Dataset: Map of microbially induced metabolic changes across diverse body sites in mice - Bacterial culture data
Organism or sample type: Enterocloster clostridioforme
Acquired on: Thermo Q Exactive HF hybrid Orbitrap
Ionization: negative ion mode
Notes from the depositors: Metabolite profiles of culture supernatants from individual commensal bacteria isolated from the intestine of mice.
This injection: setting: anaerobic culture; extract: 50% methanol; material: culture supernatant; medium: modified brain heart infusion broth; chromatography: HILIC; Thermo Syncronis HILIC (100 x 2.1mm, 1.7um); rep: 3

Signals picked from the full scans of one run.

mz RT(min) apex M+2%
230.113 8.28 2.6e4 -
138.906 8.28 2.1e4 -
174.864 8.28 2.0e4 -
166.832 8.28 1.9e4 -
336.857 8.28 1.5e4 -
326.902 8.28 1.5e4 -
130.874 8.28 1.5e4 -
168.875 8.28 1.5e4 -
92.928 8.28 1.5e4 -
420.197 8.28 1.4e4 -
187.006 8.28 1.2e4 -
317.019 8.28 1.1e4 -
124.885 8.28 1.0e4 -
456.244 8.28 9.9e3 -
102.948 8.29 5.8e4 -
332.145 8.29 4.5e4 -
569.291 8.29 4.4e4 -
484.239 8.29 4.3e4 -
258.914 8.29 4.2e4 -
331.161 8.29 3.9e4 -
188.932 8.29 2.5e4 -
144.943 8.29 2.0e4 -
144.066 8.29 1.9e4 -
189.931 8.29 1.6e4 -
255.134 8.29 1.4e4 -
663.297 8.29 1.3e4 -
167.996 8.29 1.2e4 -
362.874 8.29 1.2e4 -
510.215 8.29 1.1e4 -
178.050 8.29 9.5e3 -
511.265 8.30 3.7e4 -
573.265 8.30 1.9e4 -
232.025 8.30 1.9e4 -
189.087 8.31 7.9e4 -
380.228 8.31 4.5e4 -
406.181 8.31 2.9e4 -
318.129 8.31 2.8e4 -
399.270 8.31 1.7e4 -
566.256 8.31 1.6e4 -
327.166 8.31 1.4e4 -
346.160 8.32 8.2e4 -
301.150 8.32 7.0e4 -
236.014 8.32 5.1e4 -
187.941 8.32 4.9e4 -
514.249 8.32 4.3e4 -
560.255 8.32 3.8e4 -
147.042 8.32 3.7e4 -
373.171 8.32 3.5e4 -
61.988 8.32 3.0e4 -
165.018 8.32 3.0e4 -
171.910 8.32 2.6e4 -
405.197 8.32 2.4e4 -
309.108 8.32 2.3e4 -
232.931 8.32 2.0e4 -
84.009 8.32 2.0e4 -
431.150 8.32 1.8e4 -
230.006 8.32 1.7e4 -
417.197 8.32 1.7e4 -
361.171 8.32 1.6e4 -
129.019 8.32 1.5e4 -
340.197 8.32 1.5e4 -
645.307 8.32 1.4e4 -
407.165 8.32 1.3e4 -
229.936 8.32 1.2e4 -
251.988 8.32 1.2e4 -
445.192 8.32 1.1e4 -
121.029 8.32 1.1e4 -
177.022 8.32 9.5e3 -
335.144 8.32 9.2e3 -
573.286 8.32 9.2e3 -
433.192 8.32 9.1e3 -
219.097 8.34 8.4e4 -
475.202 8.34 8.1e4 -
517.213 8.34 7.4e4 -
463.148 8.34 4.3e4 -
188.103 8.34 3.3e4 -
716.344 8.34 2.7e4 -
371.192 8.34 2.3e4 -
501.229 8.34 2.3e4 -
489.200 8.34 2.1e4 -
458.224 8.34 1.3e4 -
405.249 8.34 1.0e4 -
287.135 8.35 3.8e4 -
173.092 8.35 3.0e4 -
229.082 8.35 2.5e4 -
502.213 8.35 2.2e4 -
365.155 8.35 1.3e4 -
371.264 8.36 7.8e4 -
428.213 8.36 6.5e4 -
604.245 8.36 5.6e4 -
431.176 8.36 2.7e4 -
413.163 8.36 2.3e4 -
457.192 8.36 1.4e4 -
444.208 8.36 1.3e4 -
416.213 8.36 1.1e4 -
513.265 8.36 1.1e4 -
272.124 8.36 1.1e4 -
546.732 8.37 7.2e4 -
613.263 8.37 4.9e4 -
331.107 8.37 3.7e4 -
